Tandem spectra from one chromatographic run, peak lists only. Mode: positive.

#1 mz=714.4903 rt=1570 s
m/z Abundance
309.280 19
310.284 5
714.490 100

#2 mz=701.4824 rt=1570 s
m/z Abundance
283.264 6
284.268 1
309.280 7
310.283 2
701.482 100

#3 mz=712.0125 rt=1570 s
m/z Abundance
309.280 100
310.283 22

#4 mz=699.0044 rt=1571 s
m/z Abundance
81.070 4
83.085 4
95.086 6
283.264 100
284.267 21
309.280 83
310.282 19
697.493 6
699.002 7

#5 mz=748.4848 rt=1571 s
m/z Abundance
714.489 100
714.991 77
715.493 35
715.995 12

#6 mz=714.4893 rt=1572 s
m/z Abundance
309.279 16
310.283 4
714.490 100

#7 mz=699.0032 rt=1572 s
m/z Abundance
69.070 4
81.070 4
95.086 5
283.264 100
284.267 20
309.279 83
310.283 16
697.500 6
699.002 6

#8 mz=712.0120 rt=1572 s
m/z Abundance
309.279 100
310.283 22
712.012 5

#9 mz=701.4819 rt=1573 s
m/z Abundance
95.086 1
283.264 8
284.268 2
309.280 7
310.283 2
701.482 100

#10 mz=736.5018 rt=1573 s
m/z Abundance
309.280 9
310.284 2
701.483 26
701.984 22
702.486 11
702.988 3
734.028 2
734.528 2
736.504 100

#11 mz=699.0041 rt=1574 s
m/z Abundance
69.070 4
95.086 4
283.264 100
284.267 17
309.280 82
310.283 17
697.498 6
699.003 9

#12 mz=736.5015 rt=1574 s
m/z Abundance
83.085 1
309.280 12
310.283 3
701.481 7
701.982 7
702.483 3
702.982 1
734.026 1
734.525 1
736.501 100

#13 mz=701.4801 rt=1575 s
m/z Abundance
283.263 7
284.267 2
309.280 6
310.283 2
699.504 1
701.481 100

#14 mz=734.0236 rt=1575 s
m/z Abundance
69.070 4
95.086 4
309.279 100
310.283 20
701.481 37
701.983 27
702.483 11
734.026 12

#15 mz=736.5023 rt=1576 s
m/z Abundance
309.280 15
310.283 4
701.481 2
701.984 2
702.485 1
734.027 1
734.526 1
736.503 100

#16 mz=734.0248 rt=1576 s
m/z Abundance
69.070 4
309.280 100
310.283 22
701.481 10
701.984 8
734.026 8

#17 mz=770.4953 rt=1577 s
m/z Abundance
701.484 6
701.982 5
736.503 100
737.004 87
737.506 39
738.008 12

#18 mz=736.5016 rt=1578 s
m/z Abundance
309.280 17
310.283 5
701.482 1
701.984 1
734.026 1
736.503 100

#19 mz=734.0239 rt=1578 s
m/z Abundance
309.280 100
310.283 22
734.026 7

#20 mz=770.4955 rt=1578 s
m/z Abundance
736.503 100
737.004 83
737.506 38
738.008 15

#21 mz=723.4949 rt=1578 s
m/z Abundance
283.264 5
284.267 2
309.279 10
310.285 2
688.474 2
688.979 1
692.476 3
692.978 2
721.514 1
723.495 100

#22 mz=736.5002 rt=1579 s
m/z Abundance
69.070 1
309.279 20
310.282 5
734.525 1
736.501 100

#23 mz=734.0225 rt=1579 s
m/z Abundance
69.070 4
309.279 100
310.282 22
734.023 6

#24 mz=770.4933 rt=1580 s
m/z Abundance
736.500 100
737.002 84
737.504 40
738.005 14

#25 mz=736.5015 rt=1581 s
m/z Abundance
69.070 1
309.279 22
310.283 6
734.023 1
736.501 100

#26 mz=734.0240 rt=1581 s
m/z Abundance
309.279 100
310.283 23
734.023 6

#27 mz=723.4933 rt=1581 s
m/z Abundance
67.055 1
283.263 6
284.267 1
309.279 7
310.282 2
692.473 1
721.013 1
721.516 1
723.493 100

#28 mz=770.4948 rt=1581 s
m/z Abundance
736.501 100
737.003 87
737.505 40
738.006 12

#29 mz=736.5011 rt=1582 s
m/z Abundance
69.070 1
309.279 23
310.283 6
734.526 1
736.502 100

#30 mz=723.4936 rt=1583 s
m/z Abundance
283.263 7
284.267 1
309.279 9
310.282 2
721.016 1
721.512 1
723.494 100

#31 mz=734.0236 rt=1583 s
m/z Abundance
309.279 100
310.282 21
734.023 5

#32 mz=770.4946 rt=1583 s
m/z Abundance
736.501 100
737.003 85
737.504 37
738.005 12

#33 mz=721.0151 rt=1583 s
m/z Abundance
69.070 5
95.086 5
283.264 100
284.266 18
309.279 79
310.283 16
718.520 7
719.024 7
721.015 14

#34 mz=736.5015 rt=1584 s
m/z Abundance
69.070 1
309.280 21
310.284 5
736.504 100

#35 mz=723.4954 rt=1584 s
m/z Abundance
95.086 1
283.264 7
284.268 2
309.280 7
310.283 2
721.016 1
721.513 1
723.496 100

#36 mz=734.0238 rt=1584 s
m/z Abundance
309.280 100
310.284 23
734.027 6

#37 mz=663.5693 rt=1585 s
m/z Abundance
660.981 1
661.478 2
661.961 1
663.570 100

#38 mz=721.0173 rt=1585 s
m/z Abundance
69.070 4
83.085 4
95.086 4
283.264 100
284.268 22
309.280 83
310.284 19
718.524 5
719.025 6
721.018 11

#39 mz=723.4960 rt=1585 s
m/z Abundance
283.265 8
284.268 2
309.281 8
310.284 2
721.017 1
721.515 1
723.497 100

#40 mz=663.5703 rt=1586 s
m/z Abundance
660.983 1
661.459 1
661.964 1
663.571 100

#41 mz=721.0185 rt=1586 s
m/z Abundance
83.086 5
95.086 5
283.265 100
284.268 19
309.280 80
310.284 17
719.023 6
719.516 8
721.017 11

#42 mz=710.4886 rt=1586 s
m/z Abundance
283.264 11
307.265 5
309.281 49
310.284 11
311.296 7
689.426 3
708.466 18
708.968 16
710.488 100

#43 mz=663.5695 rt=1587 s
m/z Abundance
663.467 2
663.570 100

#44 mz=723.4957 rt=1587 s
m/z Abundance
283.264 7
284.267 2
309.279 7
310.283 1
721.014 1
721.516 1
723.495 100

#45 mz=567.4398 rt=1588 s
m/z Abundance
226.952 5
567.439 100

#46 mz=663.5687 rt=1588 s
m/z Abundance
663.466 1
663.569 100

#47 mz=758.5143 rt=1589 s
m/z Abundance
309.279 9
310.284 2
723.494 20
723.997 19
724.498 8
724.998 3
756.040 4
756.539 3
758.516 100

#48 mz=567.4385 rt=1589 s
m/z Abundance
226.952 2
567.439 100

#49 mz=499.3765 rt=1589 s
m/z Abundance
499.376 100

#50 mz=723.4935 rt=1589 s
m/z Abundance
283.263 6
284.267 1
309.279 5
310.284 1
721.017 1
721.509 1
723.494 100

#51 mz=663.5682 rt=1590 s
m/z Abundance
663.464 1
663.569 100

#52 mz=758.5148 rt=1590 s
m/z Abundance
309.279 8
310.283 3
723.495 6
723.998 6
724.499 3
724.999 1
756.039 2
756.538 2
758.516 100

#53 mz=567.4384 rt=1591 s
m/z Abundance
567.379 11
567.438 100
567.883 6

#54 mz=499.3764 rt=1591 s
m/z Abundance
226.952 3
499.376 100

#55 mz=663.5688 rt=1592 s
m/z Abundance
663.462 1
663.569 100

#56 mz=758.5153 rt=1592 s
m/z Abundance
309.279 11
310.283 2
311.286 1
723.495 2
723.999 2
724.499 1
756.038 1
756.538 1
758.516 100

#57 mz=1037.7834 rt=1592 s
m/z Abundance
727.491 2
755.529 1
1037.784 100

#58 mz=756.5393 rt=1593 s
m/z Abundance
69.070 5
83.085 4
95.085 4
309.279 100
310.283 22
723.494 11
723.995 10
724.499 5
756.539 12

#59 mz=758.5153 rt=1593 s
m/z Abundance
309.280 12
310.283 4
723.497 1
723.998 1
724.500 1
756.039 1
756.541 1
758.516 100

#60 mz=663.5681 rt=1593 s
m/z Abundance
663.466 1
663.569 100

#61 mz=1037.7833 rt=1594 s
m/z Abundance
727.495 2
728.497 1
755.528 2
1037.786 100

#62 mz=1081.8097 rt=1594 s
m/z Abundance
758.515 2
771.521 3
772.529 1
799.553 2
800.558 1
1079.851 1
1081.811 100

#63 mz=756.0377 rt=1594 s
m/z Abundance
309.280 100
310.283 22
756.041 10

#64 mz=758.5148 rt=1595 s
m/z Abundance
309.279 14
310.283 4
756.038 1
756.540 1
758.516 100

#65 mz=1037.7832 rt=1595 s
m/z Abundance
727.497 1
728.505 1
755.529 1
1037.784 100

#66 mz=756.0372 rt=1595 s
m/z Abundance
69.070 4
95.085 4
309.279 100
310.283 23
756.037 10

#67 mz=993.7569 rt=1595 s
m/z Abundance
758.517 1
993.758 100

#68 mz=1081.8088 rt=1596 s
m/z Abundance
758.518 1
759.017 1
771.520 3
772.526 2
799.555 3
800.555 2
871.573 1
885.594 1
1081.810 100

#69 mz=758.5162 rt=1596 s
m/z Abundance
309.280 15
310.283 4
756.039 1
756.541 1
758.516 100

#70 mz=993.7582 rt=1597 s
m/z Abundance
758.517 2
759.014 1
993.757 100

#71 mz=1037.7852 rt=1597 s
m/z Abundance
727.496 1
728.502 1
755.530 1
756.528 1
799.514 1
827.551 1
841.564 1
1037.783 100

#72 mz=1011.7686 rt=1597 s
m/z Abundance
727.495 1
729.510 1
758.515 1
759.020 1
801.530 1
1009.751 6
1011.767 100

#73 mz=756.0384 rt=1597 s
m/z Abundance
81.070 4
95.086 4
309.279 100
310.283 22
756.038 10

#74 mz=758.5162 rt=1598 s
m/z Abundance
95.086 1
309.280 15
310.283 4
756.038 1
756.540 1
758.516 100

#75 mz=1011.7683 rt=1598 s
m/z Abundance
727.497 1
729.513 1
758.517 1
759.019 1
801.531 1
1009.751 4
1011.768 100

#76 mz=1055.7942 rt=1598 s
m/z Abundance
771.522 2
772.522 1
773.537 2
774.539 1
1053.776 5
1055.793 100

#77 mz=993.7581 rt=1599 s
m/z Abundance
758.518 1
759.017 1
993.757 100

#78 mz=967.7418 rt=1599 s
m/z Abundance
965.727 6
967.742 100

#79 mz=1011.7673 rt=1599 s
m/z Abundance
727.497 1
729.513 1
758.515 1
1009.752 2
1011.768 100

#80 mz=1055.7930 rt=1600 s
m/z Abundance
771.523 3
772.526 1
773.536 2
774.539 1
845.555 1
1053.775 3
1055.793 100

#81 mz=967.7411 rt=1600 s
m/z Abundance
965.725 3
967.742 100

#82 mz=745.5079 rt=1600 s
m/z Abundance
283.263 5
284.267 1
309.279 8
310.283 2
743.028 1
745.507 100

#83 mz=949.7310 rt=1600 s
m/z Abundance
758.516 1
759.016 2
949.731 100

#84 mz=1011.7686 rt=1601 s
m/z Abundance
727.496 1
729.512 1
1009.752 2
1011.769 100

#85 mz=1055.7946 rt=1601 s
m/z Abundance
771.524 2
772.526 1
773.537 2
774.540 1
845.562 1
1053.775 2
1055.795 100

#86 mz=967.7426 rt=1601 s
m/z Abundance
683.474 1
685.488 1
965.726 2
967.742 100

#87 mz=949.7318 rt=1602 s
m/z Abundance
745.508 1
758.514 1
949.730 100

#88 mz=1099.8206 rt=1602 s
m/z Abundance
758.518 1
815.548 3
816.552 1
817.562 4
818.570 2
1097.804 3
1099.819 100

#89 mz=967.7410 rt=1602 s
m/z Abundance
685.483 1
965.728 2
967.743 100

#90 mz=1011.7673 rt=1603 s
m/z Abundance
727.496 1
728.501 1
729.511 1
730.517 1
801.533 1
1009.750 1
1011.768 100

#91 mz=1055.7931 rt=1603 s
m/z Abundance
771.522 2
772.526 1
773.539 3
774.540 1
845.561 1
846.562 1
1053.774 1
1055.794 100

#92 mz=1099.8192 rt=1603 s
m/z Abundance
815.550 2
816.547 1
817.562 3
818.568 2
889.582 1
903.602 1
1097.801 2
1099.820 100

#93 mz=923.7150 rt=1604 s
m/z Abundance
921.623 1
921.700 4
923.716 100

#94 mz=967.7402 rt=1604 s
m/z Abundance
683.470 1
685.480 1
965.727 2
967.741 100

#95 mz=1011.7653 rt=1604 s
m/z Abundance
727.496 1
728.498 1
729.511 1
1009.748 2
1011.767 100

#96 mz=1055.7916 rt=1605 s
m/z Abundance
771.521 2
772.525 1
773.538 3
774.540 1
1053.778 2
1055.794 100

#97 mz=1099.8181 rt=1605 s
m/z Abundance
533.294 1
789.533 1
815.551 3
816.555 1
817.561 3
818.568 2
889.585 1
1097.806 2
1099.820 100

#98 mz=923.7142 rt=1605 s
m/z Abundance
921.701 3
923.715 100

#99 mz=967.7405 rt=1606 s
m/z Abundance
683.471 1
685.487 1
757.505 1
965.725 2
967.741 100

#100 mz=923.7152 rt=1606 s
m/z Abundance
921.699 2
923.716 100

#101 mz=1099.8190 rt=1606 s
m/z Abundance
533.293 1
815.549 3
816.551 1
817.564 3
818.567 2
819.568 1
1097.804 1
1099.820 100

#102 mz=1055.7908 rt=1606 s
m/z Abundance
771.522 2
772.527 1
773.537 2
774.542 1
845.560 1
1053.778 2
1055.794 100

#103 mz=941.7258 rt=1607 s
m/z Abundance
309.280 5
337.311 3
939.700 4
941.727 100

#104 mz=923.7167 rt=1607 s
m/z Abundance
921.701 2
923.717 100

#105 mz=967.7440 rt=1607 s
m/z Abundance
685.484 1
965.729 2
967.744 100

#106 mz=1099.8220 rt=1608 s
m/z Abundance
533.293 1
815.549 3
816.553 1
817.566 4
818.570 2
1097.804 2
1099.822 100

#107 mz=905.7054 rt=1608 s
m/z Abundance
905.707 100

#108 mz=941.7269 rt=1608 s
m/z Abundance
309.280 3
337.311 2
939.702 4
941.727 100

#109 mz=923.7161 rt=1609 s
m/z Abundance
639.446 1
921.699 2
923.716 100

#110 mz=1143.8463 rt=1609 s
m/z Abundance
859.574 5
860.577 2
861.592 6
862.595 2
1141.833 2
1143.847 100

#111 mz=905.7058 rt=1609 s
m/z Abundance
905.705 100

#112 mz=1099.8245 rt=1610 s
m/z Abundance
815.549 3
816.550 1
817.563 3
818.566 1
1097.805 2
1099.820 100

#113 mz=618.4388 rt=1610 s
m/z Abundance
583.420 3
583.919 2
618.440 100

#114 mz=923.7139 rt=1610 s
m/z Abundance
641.460 1
921.700 2
923.716 100

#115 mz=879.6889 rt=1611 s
m/z Abundance
877.670 3
879.689 100

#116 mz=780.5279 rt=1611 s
m/z Abundance
309.280 7
310.282 2
720.591 1
745.506 2
746.009 3
746.508 1
778.047 2
778.552 2
780.528 100

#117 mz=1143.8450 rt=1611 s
m/z Abundance
859.577 4
861.592 4
862.595 3
1143.847 100

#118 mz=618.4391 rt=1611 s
m/z Abundance
583.416 4
583.919 2
618.440 100

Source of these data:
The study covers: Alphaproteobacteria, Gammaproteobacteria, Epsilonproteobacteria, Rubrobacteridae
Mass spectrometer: maXis
Preparation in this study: Cultures (100 mL, mostly ASW/HD 1:10) grown 3-5 days; biomass extracted with acetone, reconstituted in acetonitrile; UPLC C18 column, positive ESI, Bruker maXis HD QToF, data-dependent MS/MS.
Material: bacterial cells
Method: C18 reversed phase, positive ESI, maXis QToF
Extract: acetone extract of biomass
Dataset: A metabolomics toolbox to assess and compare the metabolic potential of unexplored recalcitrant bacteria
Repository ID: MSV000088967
